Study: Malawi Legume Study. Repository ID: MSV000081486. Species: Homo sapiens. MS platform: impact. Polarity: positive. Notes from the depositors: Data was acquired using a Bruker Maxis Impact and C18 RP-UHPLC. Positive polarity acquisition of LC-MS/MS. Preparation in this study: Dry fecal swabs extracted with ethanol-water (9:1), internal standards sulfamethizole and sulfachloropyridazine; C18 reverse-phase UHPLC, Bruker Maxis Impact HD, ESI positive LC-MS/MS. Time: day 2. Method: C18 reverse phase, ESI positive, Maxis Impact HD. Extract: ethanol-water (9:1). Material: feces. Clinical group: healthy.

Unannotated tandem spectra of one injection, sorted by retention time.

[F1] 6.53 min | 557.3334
#m/z, Relative
95.0895, 7
98.9924, 10
155.0094, 40
239.2459, 8
272.1179, 9
301.0954, 8
313.2783, 9
468.1417, 10
536.5662, 9
557.3315, 100

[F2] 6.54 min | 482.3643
#m/z, Relative
104.1060, 49
124.9981, 17
181.0269, 8
184.0737, 35
240.1027, 13
299.2553, 7
339.2897, 11
341.3080, 46
480.3467, 100
482.3582, 95

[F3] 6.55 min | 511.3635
#m/z, Relative
104.1065, 35
124.9977, 10
184.0739, 100
185.0777, 7
221.0396, 5
311.2401, 6
327.2892, 6
337.2682, 6
337.3009, 6
492.3422, 7

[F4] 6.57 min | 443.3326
#m/z, Relative
80.9495, 12
100.0784, 9
119.0341, 10
166.0034, 11
186.0202, 9
263.9711, 10
279.2304, 11
280.9438, 11
423.0092, 11
443.3347, 100

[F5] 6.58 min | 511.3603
#m/z, Relative
104.1060, 37
114.0867, 8
173.0224, 6
184.0730, 100
185.0733, 6
327.2911, 10
337.2807, 10
454.3853, 6
492.3433, 9
511.3583, 20

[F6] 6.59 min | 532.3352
#m/z, Relative
184.0732, 53
239.0760, 47
338.1053, 47
339.2761, 56
425.9274, 100
450.3877, 49
473.2681, 84
474.0890, 58
474.2609, 56
532.3416, 91

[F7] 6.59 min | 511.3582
#m/z, Relative
104.1074, 32
124.9971, 8
166.0523, 5
184.0726, 100
185.0794, 7
201.2484, 6
256.9671, 6
341.3051, 6
492.3356, 8
511.3579, 42

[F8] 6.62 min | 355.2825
#m/z, Relative
77.0033, 9
90.9394, 10
184.0722, 8
210.9704, 11
265.2547, 9
277.0263, 11
295.1793, 8
323.1406, 9
331.2990, 21
355.2824, 100

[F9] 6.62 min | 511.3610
#m/z, Relative
104.1055, 34
133.0915, 4
184.0733, 100
185.0829, 4
337.2743, 10
367.3231, 4
377.2707, 4
492.3379, 8
494.2993, 6
511.3598, 29

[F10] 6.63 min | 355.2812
#m/z, Relative
75.0239, 7
107.0568, 6
111.1155, 6
184.0701, 5
190.9611, 5
263.2434, 6
281.8913, 6
331.3044, 11
343.6579, 6
355.2819, 100

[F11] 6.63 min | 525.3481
#m/z, Relative
104.1073, 27
124.9968, 12
184.0734, 100
185.0765, 11
341.3080, 33
372.2269, 9
421.2742, 15
508.3022, 11
522.3608, 15
523.3587, 11

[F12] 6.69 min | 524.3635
#m/z, Relative
104.1090, 31
106.0540, 8
184.0725, 100
185.0728, 19
327.2046, 9
341.3044, 23
465.2318, 8
504.3450, 9
522.3634, 34
524.3679, 45

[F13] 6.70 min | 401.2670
#m/z, Relative
133.9722, 13
177.9809, 10
244.0410, 12
292.1406, 9
377.0078, 16
378.0020, 18
399.1602, 14
399.2194, 10
399.3105, 100
401.2676, 53

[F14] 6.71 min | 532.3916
#m/z, Relative
180.9619, 11
184.0693, 17
267.0541, 10
278.0805, 11
286.8706, 10
319.0227, 13
349.1909, 11
467.7577, 12
471.2870, 10
532.3986, 100

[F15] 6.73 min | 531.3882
#m/z, Relative
125.0035, 6
181.1652, 5
231.0778, 5
282.1235, 5
313.2777, 4
398.2709, 4
443.2505, 4
528.4863, 4
529.3828, 4
531.3844, 100

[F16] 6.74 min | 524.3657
#m/z, Relative
86.0950, 5
87.0996, 4
104.1054, 9
124.9988, 8
184.0737, 100
341.3078, 15
408.2143, 3
465.2337, 5
522.3435, 13
524.3720, 30

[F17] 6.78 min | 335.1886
#m/z, Relative
140.9809, 17
154.0036, 17
183.0129, 14
187.0175, 13
225.0402, 29
226.0550, 22
227.0443, 24
303.1002, 16
333.1502, 100
335.1891, 18

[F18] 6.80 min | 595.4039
#m/z, Relative
189.0038, 4
257.1188, 3
283.0131, 4
317.1796, 65
318.1856, 16
319.1891, 5
335.1898, 100
336.1978, 16
358.2151, 4
592.5052, 3

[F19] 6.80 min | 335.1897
#m/z, Relative
169.0191, 20
176.9887, 25
189.0125, 25
190.0151, 16
221.0983, 17
243.0644, 16
309.3749, 17
317.1821, 23
331.1419, 18
333.1520, 100

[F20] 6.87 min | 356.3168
#m/z, Relative
85.0993, 9
116.0733, 11
240.2698, 16
241.2680, 10
247.2390, 8
296.2975, 20
303.1827, 36
332.2139, 11
338.3392, 8
356.3177, 100

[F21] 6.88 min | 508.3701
#m/z, Relative
86.0951, 10
104.1058, 43
124.9999, 25
184.0777, 41
367.3278, 7
438.2238, 7
462.2628, 16
505.3253, 12
506.3609, 7
508.3766, 100

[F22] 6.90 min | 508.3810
#m/z, Relative
104.1062, 100
184.0748, 90
246.0471, 20
337.2794, 28
338.2958, 17
367.3170, 25
411.1209, 19
445.2982, 17
506.3263, 23
506.3569, 18

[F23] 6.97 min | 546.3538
#m/z, Relative
104.1072, 40
146.9810, 7
311.1884, 14
329.1942, 9
330.2082, 4
341.3074, 9
443.2538, 4
487.2813, 53
488.2888, 11
546.3555, 100

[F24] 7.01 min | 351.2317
#m/z, Relative
139.9853, 8
198.9516, 6
287.1616, 8
308.2265, 8
319.6675, 8
330.2461, 6
331.2982, 7
333.2064, 9
349.2836, 12
351.2310, 100

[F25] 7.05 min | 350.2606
#m/z, Relative
112.0293, 16
121.0325, 16
188.1221, 15
223.1390, 14
291.1672, 17
291.2349, 18
313.2729, 16
314.2820, 23
331.2256, 23
350.2615, 100

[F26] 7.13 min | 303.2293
#m/z, Relative
147.1167, 51
153.0937, 69
175.1109, 49
185.1293, 49
221.1539, 60
235.1743, 61
287.2430, 68
290.7605, 47
300.1784, 50
303.2314, 100

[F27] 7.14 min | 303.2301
#m/z, Relative
84.0810, 11
93.0625, 12
104.0129, 11
129.0969, 11
137.1439, 11
150.0376, 11
154.9444, 9
203.1922, 10
291.1771, 21
303.2276, 100

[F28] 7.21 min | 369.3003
#m/z, Relative
147.0639, 4
162.9449, 5
184.0743, 9
192.0991, 4
287.1541, 4
297.9944, 4
309.2751, 4
331.1565, 6
339.6958, 7
369.2970, 100

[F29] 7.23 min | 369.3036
#m/z, Relative
147.1092, 81
191.0992, 72
192.1848, 69
195.0983, 72
243.9830, 92
247.0181, 100
311.9596, 94
327.9604, 78
333.3214, 72
338.1345, 86

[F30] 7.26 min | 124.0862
#m/z, Relative
115.9632, 14
116.9745, 4
120.9635, 4
124.0862, 100

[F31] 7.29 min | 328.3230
#m/z, Relative
95.0183, 6
95.0846, 8
131.1125, 6
155.1084, 6
195.1407, 6
280.2416, 7
292.3030, 6
310.3111, 16
311.2900, 7
328.3252, 100

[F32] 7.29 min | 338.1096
#m/z, Relative
132.9832, 69
255.1385, 53
320.1461, 100
320.8187, 53

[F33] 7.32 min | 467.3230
#m/z, Relative
155.0114, 19
205.1027, 18
294.3177, 100
295.3065, 14
312.3258, 42
313.3300, 23
392.2968, 12
425.3041, 16
426.3082, 10
448.3170, 20

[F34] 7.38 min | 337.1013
#m/z, Relative
82.9474, 67
123.0750, 100
151.0701, 67
186.8802, 70
187.1261, 100
207.1372, 93
303.1460, 70
309.9107, 70
335.1888, 70
335.2684, 97

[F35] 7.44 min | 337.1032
#m/z, Relative
95.0816, 4
121.1042, 4
165.0585, 5
252.9398, 4
268.1529, 4
295.2007, 5
296.3366, 5
303.2993, 6
335.2271, 4
337.1062, 100

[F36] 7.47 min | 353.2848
#m/z, Relative
129.0716, 2
179.0802, 2
292.8886, 3
311.0573, 2
329.1540, 3
331.3000, 5
347.1948, 2
351.2316, 9
351.2866, 100
353.2839, 28

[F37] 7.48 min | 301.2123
#m/z, Relative
95.0860, 1
117.0916, 1
240.2397, 3
241.2428, 2
257.2476, 2
258.2510, 13
259.2575, 4
276.2593, 7
277.2676, 2
301.2121, 100

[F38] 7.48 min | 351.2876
#m/z, Relative
147.0843, 1
150.1328, 1
226.9512, 1
250.1143, 1
297.1597, 1
311.1454, 2
343.0291, 1
349.2018, 3
349.2689, 1
351.2875, 100

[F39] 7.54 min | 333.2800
#m/z, Relative
135.1152, 10
149.0638, 12
149.1330, 19
153.0877, 11
163.1131, 12
177.1665, 26
188.8741, 11
221.1568, 12
289.2179, 9
333.2804, 100

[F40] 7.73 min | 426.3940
#m/z, Relative
138.1282, 17
184.1344, 15
240.2653, 8
242.2827, 33
324.3150, 9
381.4006, 10
408.3870, 100
409.3862, 30
410.9810, 9
426.3893, 51

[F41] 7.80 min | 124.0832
#m/z, Relative
83.0587, 3
124.0870, 100

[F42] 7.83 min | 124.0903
#m/z, Relative
84.0482, 5
107.0597, 4
115.9329, 3
116.9687, 7
124.0872, 100

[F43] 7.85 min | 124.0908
#m/z, Relative
116.9768, 4
124.0874, 100

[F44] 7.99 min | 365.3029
#m/z, Relative
90.9753, 12
163.1328, 6
184.0694, 6
184.8847, 6
280.1983, 5
307.1902, 5
316.1922, 6
363.2531, 7
363.2834, 7
365.3034, 100

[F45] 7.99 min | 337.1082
#m/z, Relative
169.0194, 3
269.9428, 4
310.2553, 4
332.7056, 5
335.1505, 3
335.1893, 3
337.1046, 100

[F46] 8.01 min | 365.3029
#m/z, Relative
148.1219, 5
184.8208, 5
189.0592, 7
230.9500, 5
243.0977, 5
290.1770, 6
320.8618, 6
347.3087, 4
363.2570, 16
365.3048, 100

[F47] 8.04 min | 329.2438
#m/z, Relative
97.0988, 3
99.1194, 4
127.1122, 3
165.1110, 3
234.9168, 4
254.1742, 4
286.2851, 21
307.9100, 3
327.3857, 2
329.2422, 100

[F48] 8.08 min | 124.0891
#m/z, Relative
74.9411, 3
83.0601, 4
124.0877, 100

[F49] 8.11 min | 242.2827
#m/z, Relative
99.1115, 54
139.0365, 100
184.8855, 41

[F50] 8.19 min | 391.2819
#m/z, Relative
149.0246, 100
150.0230, 10
167.0118, 6
167.0330, 14
313.1705, 10
369.2853, 7
381.7049, 6
381.7345, 9
389.1357, 7
389.2574, 9

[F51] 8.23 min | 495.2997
#m/z, Relative
104.1055, 4
105.1031, 3
158.9703, 3
163.9109, 2
184.0691, 4
233.9089, 3
378.8316, 3
453.2268, 2
490.1162, 2
495.3018, 100

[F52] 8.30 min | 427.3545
#m/z, Relative
121.8610, 8
151.0697, 9
226.9459, 11
242.8538, 9
285.8257, 10
348.7855, 8
389.3237, 8
408.3782, 11
425.2189, 12
427.3586, 100

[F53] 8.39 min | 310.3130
#m/z, Relative
98.1026, 71
107.0898, 82
169.0276, 82
184.8897, 71
220.0826, 66
221.0453, 95
251.1545, 74
252.0459, 100
270.2748, 68
293.2843, 82

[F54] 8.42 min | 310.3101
#m/z, Relative
82.9392, 4
136.8883, 5
152.0910, 4
181.0866, 6
186.8774, 4
194.1354, 7
240.2674, 4
269.1005, 5
292.3015, 9
310.3097, 100

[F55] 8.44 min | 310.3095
#m/z, Relative
96.0778, 6
125.1002, 5
140.9046, 6
171.1512, 6
178.1312, 6
242.9313, 6
246.9631, 5
265.2482, 6
283.3229, 9
310.3097, 100

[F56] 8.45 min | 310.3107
#m/z, Relative
100.0760, 3
109.0921, 4
113.0890, 3
121.1012, 3
184.8941, 4
191.1804, 4
197.2238, 4
219.8761, 3
270.2775, 3
310.3103, 100

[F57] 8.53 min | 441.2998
#m/z, Relative
159.0096, 11
163.8987, 11
165.9301, 8
244.8499, 8
267.2894, 8
346.7915, 9
394.0004, 9
421.3257, 9
421.3780, 13
441.2996, 100

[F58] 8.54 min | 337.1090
#m/z, Relative
162.9146, 6
174.9978, 9
214.1282, 6
226.2145, 6
256.2690, 7
291.1334, 7
296.1474, 6
300.0566, 6
320.1562, 6
337.1055, 100

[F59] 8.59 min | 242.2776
#m/z, Relative
145.0777, 73
154.1197, 78
185.1056, 64
208.8889, 100
228.8903, 42

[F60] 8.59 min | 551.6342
#m/z, Relative
83.0866, 7
107.9669, 9
208.8988, 8
298.3083, 8
298.3463, 25
346.9936, 9
358.3452, 9
375.4193, 7
516.7914, 7
551.6282, 100

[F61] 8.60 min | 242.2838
#m/z, Relative
184.8901, 14
203.1004, 9
210.8834, 7
233.8988, 5
242.2858, 100

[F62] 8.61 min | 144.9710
#m/z, Relative
104.0446, 7
121.9657, 100
123.9632, 4
131.9581, 11

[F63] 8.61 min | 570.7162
#m/z, Relative
189.0075, 13
200.9587, 12
231.9113, 16
294.8433, 11
342.7710, 16
424.7368, 11
512.3710, 12
553.4399, 13
567.8639, 16
570.7166, 100

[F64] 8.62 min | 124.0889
#m/z, Relative
107.0598, 1
115.9629, 3
116.9695, 1
124.0870, 100

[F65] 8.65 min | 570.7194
#m/z, Relative
151.0085, 12
158.9848, 12
168.9687, 11
231.1556, 11
241.9494, 11
342.7783, 15
410.7404, 10
525.9877, 18
567.6390, 13
570.7141, 100

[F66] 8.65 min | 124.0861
#m/z, Relative
83.0610, 4
107.0570, 1
116.9739, 1
124.0875, 100

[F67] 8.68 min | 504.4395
#m/z, Relative
138.9077, 7
184.8898, 12
208.9052, 8
275.9952, 7
398.9869, 6
441.3040, 8
465.3794, 13
466.3711, 7
502.8302, 7
504.4413, 100

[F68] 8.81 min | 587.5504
#m/z, Relative
80.9488, 6
160.8783, 5
184.8865, 6
244.1799, 9
248.8620, 6
299.1495, 9
382.7581, 5
523.1653, 5
558.0147, 10
587.5519, 100

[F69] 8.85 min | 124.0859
#m/z, Relative
83.0601, 2
84.0624, 1
115.9709, 2
116.9464, 1
116.9726, 4
124.0866, 100

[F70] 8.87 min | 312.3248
#m/z, Relative
105.8761, 4
163.9077, 4
176.9897, 4
184.8877, 5
188.0854, 4
220.8986, 4
259.1725, 4
270.8472, 7
312.3284, 100

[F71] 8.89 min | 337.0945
#m/z, Relative
132.9931, 74
153.1288, 89
169.0313, 74
184.8924, 66
189.0921, 60
196.9912, 66
210.1149, 66
267.0323, 69
335.2297, 77
335.2577, 100

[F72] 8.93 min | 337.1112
#m/z, Relative
157.0769, 44
162.0459, 62
170.0799, 49
190.9044, 47
200.8502, 67
237.1524, 47
251.0566, 53
269.1436, 80
322.3487, 100
335.1845, 47

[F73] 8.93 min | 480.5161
#m/z, Relative
117.0817, 6
121.1023, 5
163.9046, 5
174.9958, 5
197.0131, 7
264.2476, 8
265.2774, 7
352.2453, 5
410.7513, 6
480.5179, 100

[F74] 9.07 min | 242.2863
#m/z, Relative
85.1017, 6
95.0142, 6
127.1463, 6
162.1027, 6
162.9031, 6
175.0383, 8
242.2851, 100

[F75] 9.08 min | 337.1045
#m/z, Relative
83.0459, 8
90.9757, 7
169.0349, 6
171.0945, 7
184.8928, 14
185.8816, 5
268.2974, 6
293.2149, 9
335.0245, 5
337.1054, 100

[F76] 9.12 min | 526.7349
#m/z, Relative
184.8905, 12
190.9015, 100
226.9525, 18
252.8778, 10
253.8677, 10
320.8662, 13
346.7752, 10
388.8502, 13
524.3563, 12
524.6799, 9

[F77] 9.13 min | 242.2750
#m/z, Relative
85.1027, 100
162.0744, 49
178.9636, 29
185.8799, 36
198.0788, 73

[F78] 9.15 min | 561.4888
#m/z, Relative
184.8889, 8
264.2743, 16
282.2812, 10
309.3304, 9
325.2010, 9
327.3382, 7
525.3887, 21
559.3724, 26
559.5201, 30
561.4851, 100

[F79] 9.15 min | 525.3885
#m/z, Relative
190.9042, 100
192.9109, 10
208.9102, 42
218.9223, 14
245.1516, 48
325.2119, 46
342.7743, 11
522.5942, 83
523.5941, 25
525.3839, 88

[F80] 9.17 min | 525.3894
#m/z, Relative
184.8887, 13
190.9026, 43
208.9126, 34
245.1534, 17
325.2154, 48
342.7698, 14
522.5377, 20
522.6102, 19
523.5986, 29
525.3898, 100

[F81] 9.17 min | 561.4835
#m/z, Relative
222.9783, 8
226.9487, 20
333.2773, 8
413.6934, 8
496.9000, 11
525.3826, 26
559.3760, 22
559.5198, 24
559.8580, 11
561.4909, 100

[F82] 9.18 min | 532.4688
#m/z, Relative
119.0864, 4
158.9660, 17
160.1172, 5
226.9556, 16
298.1774, 4
352.8000, 5
500.6757, 5
507.8418, 4
530.4435, 4
532.4730, 100

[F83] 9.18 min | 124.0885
#m/z, Relative
84.0543, 1
124.0865, 100

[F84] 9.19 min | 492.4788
#m/z, Relative
158.9673, 7
184.8897, 10
236.2393, 72
237.2405, 9
253.2741, 8
254.2463, 13
264.2716, 100
265.2742, 15
282.2808, 16
492.4797, 77

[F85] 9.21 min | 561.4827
#m/z, Relative
158.9688, 5
226.9524, 11
282.2798, 11
327.3416, 5
333.2780, 8
548.6187, 4
559.3777, 12
559.4811, 8
559.5197, 21
561.4863, 100

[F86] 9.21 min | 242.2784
#m/z, Relative
85.1024, 35
88.0670, 59
90.9735, 54
127.1485, 38
172.9854, 35
184.8917, 100
202.1744, 41
228.9006, 33

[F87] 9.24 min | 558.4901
#m/z, Relative
90.9754, 67
216.9224, 76
247.2409, 64
264.2696, 100
342.7784, 100
493.5516, 78
512.0056, 58
555.3950, 100
555.4421, 60
556.4706, 67

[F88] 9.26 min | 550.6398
#m/z, Relative
183.0958, 17
184.8990, 17
216.9167, 37
269.3168, 27
298.3152, 19
298.3499, 100
304.9742, 23
517.0281, 18
525.4845, 20
534.5591, 26

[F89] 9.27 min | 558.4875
#m/z, Relative
90.9760, 25
184.8914, 28
226.9601, 31
227.9602, 25
251.2071, 20
311.2944, 32
333.2792, 33
333.3701, 28
556.4293, 26
558.4893, 100

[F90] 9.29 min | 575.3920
#m/z, Relative
90.9764, 14
200.9487, 8
204.9119, 6
233.0617, 7
335.2590, 7
373.8435, 7
507.4020, 100
508.4064, 31
511.0015, 6
573.4373, 16

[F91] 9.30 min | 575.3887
#m/z, Relative
90.9736, 9
99.0855, 5
200.9466, 8
323.2996, 5
507.3256, 9
507.4002, 100
508.4009, 29
509.4192, 7
573.3981, 7
573.4430, 12

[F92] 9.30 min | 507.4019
#m/z, Relative
139.9900, 12
218.9229, 10
221.1492, 13
236.2370, 13
304.0004, 9
340.9189, 11
358.9621, 9
369.0039, 9
505.3344, 12
507.4008, 100

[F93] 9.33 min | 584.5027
#m/z, Relative
80.9479, 16
147.1235, 11
169.0461, 10
226.9462, 10
252.8705, 10
558.0101, 11
568.5043, 10
582.3815, 21
582.8636, 14
584.5061, 100

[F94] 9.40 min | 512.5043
#m/z, Relative
228.2319, 19
238.2507, 18
254.2868, 18
256.2665, 26
266.2832, 34
284.2943, 54
494.4979, 94
495.4928, 39
496.5017, 25
512.5056, 100

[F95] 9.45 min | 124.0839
#m/z, Relative
83.0596, 3
115.9601, 1
124.0865, 100

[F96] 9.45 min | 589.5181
#m/z, Relative
85.0993, 16
247.2426, 19
264.2719, 39
265.2553, 20
311.2960, 100
312.3024, 29
586.4673, 16
587.4985, 44
587.5459, 41
589.5240, 51

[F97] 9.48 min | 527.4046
#m/z, Relative
245.1495, 29
250.2464, 14
264.2687, 20
268.2617, 11
273.1837, 9
327.2220, 22
328.2391, 15
506.4954, 12
507.4986, 13
527.4077, 100

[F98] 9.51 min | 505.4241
#m/z, Relative
251.2085, 5
308.2933, 3
326.3057, 4
357.1820, 3
411.2668, 3
418.2633, 3
436.9827, 3
445.1798, 3
503.2850, 22
505.4250, 100

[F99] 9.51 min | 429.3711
#m/z, Relative
135.0777, 13
149.0976, 11
163.1113, 11
164.0840, 40
165.0906, 100
166.0927, 26
191.1102, 18
205.1233, 12
427.3036, 12
429.3755, 82

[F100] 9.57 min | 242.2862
#m/z, Relative
85.1008, 11
86.0912, 4
107.9542, 4
152.0830, 3
175.0281, 6
199.1225, 4
216.1210, 4
226.2156, 4
227.0886, 5
242.2857, 100

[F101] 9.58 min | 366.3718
#m/z, Relative
225.1403, 4
261.1554, 4
277.1409, 3
288.1261, 4
293.0999, 5
296.3413, 4
308.3438, 3
348.3517, 4
349.1979, 6
366.3738, 100

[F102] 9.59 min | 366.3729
#m/z, Relative
168.0365, 2
184.8895, 4
252.8753, 2
252.8931, 2
253.9301, 2
296.9115, 2
297.0168, 2
300.9713, 2
348.3655, 2
366.3737, 100

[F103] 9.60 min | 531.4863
#m/z, Relative
90.9777, 9
107.0512, 2
158.9650, 8
226.9519, 25
240.8149, 2
259.0067, 3
362.9730, 4
392.8826, 2
517.4519, 3
531.4857, 100

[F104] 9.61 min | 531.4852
#m/z, Relative
90.9753, 28
158.9654, 28
226.9509, 60
227.9556, 6
249.7607, 4
324.2866, 5
336.8046, 5
476.7914, 6
529.3506, 5
531.4834, 100

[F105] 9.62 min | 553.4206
#m/z, Relative
200.9583, 6
216.9228, 6
273.1783, 10
298.3451, 7
299.3540, 5
325.2139, 31
550.6285, 100
551.5389, 6
551.6304, 49
553.4231, 48

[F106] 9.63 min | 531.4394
#m/z, Relative
90.9760, 9
107.0105, 4
158.9640, 12
208.8746, 3
226.9271, 5
226.9511, 59
342.9688, 3
343.8972, 4
529.4178, 6
531.4407, 100

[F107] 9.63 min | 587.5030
#m/z, Relative
80.9499, 12
216.9220, 26
226.9554, 30
309.2768, 11
331.2611, 15
352.8954, 15
358.7545, 14
553.4187, 33
585.8961, 10
587.4960, 100

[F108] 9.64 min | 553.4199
#m/z, Relative
273.1789, 5
325.1788, 5
325.2178, 4
460.3794, 5
461.3774, 4
507.1088, 3
550.6303, 100
551.5447, 3
551.6380, 43
553.4260, 17

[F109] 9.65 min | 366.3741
#m/z, Relative
81.0686, 3
147.1177, 2
170.0518, 2
183.0652, 2
184.8896, 3
259.1533, 2
348.3668, 4
349.3567, 3
364.3120, 3
366.3739, 100

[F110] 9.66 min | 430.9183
#m/z, Relative
90.9761, 32
141.0922, 8
158.9686, 32
226.9525, 100
252.8803, 9
284.8150, 8
428.3604, 8
429.2765, 11
429.3150, 14
429.3529, 10

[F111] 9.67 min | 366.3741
#m/z, Relative
90.9779, 3
91.9775, 3
100.0735, 4
125.0223, 3
207.2153, 3
223.2040, 2
228.9726, 2
252.8793, 3
310.1706, 3
366.3737, 100

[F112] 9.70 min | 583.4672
#m/z, Relative
184.1899, 18
227.2013, 16
252.8794, 18
281.0996, 18
328.1588, 17
331.2612, 24
362.9275, 28
430.3723, 17
565.3859, 20
583.4735, 100

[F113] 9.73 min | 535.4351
#m/z, Relative
252.2693, 13
264.2124, 2
264.2698, 100
265.2733, 14
282.2793, 14
283.2800, 3
502.4936, 6
520.5101, 54
521.5136, 10
535.4368, 8

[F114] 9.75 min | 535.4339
#m/z, Relative
252.2700, 10
256.2628, 2
264.2685, 100
265.2741, 9
282.2796, 15
283.2827, 3
502.5038, 5
520.5093, 58
521.5109, 7
535.4354, 9

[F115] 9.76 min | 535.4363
#m/z, Relative
252.2696, 12
264.2692, 100
265.2723, 14
282.2805, 16
283.2791, 2
502.5005, 4
520.5106, 51
521.5119, 10

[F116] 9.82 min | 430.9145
#m/z, Relative
90.9774, 13
158.9639, 18
184.8861, 5
219.1412, 5
226.9509, 100
229.0138, 6
362.9122, 7
429.2620, 8
429.2794, 9
429.3668, 22

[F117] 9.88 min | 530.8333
#m/z, Relative
90.9754, 24
132.9884, 6
158.9644, 38
195.0934, 5
226.9519, 100
227.9539, 8
228.9634, 9
255.1375, 5
328.2216, 5
397.0778, 5

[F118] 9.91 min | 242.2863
#m/z, Relative
90.9753, 17
107.9654, 6
202.9979, 6
217.1164, 4
242.2861, 100
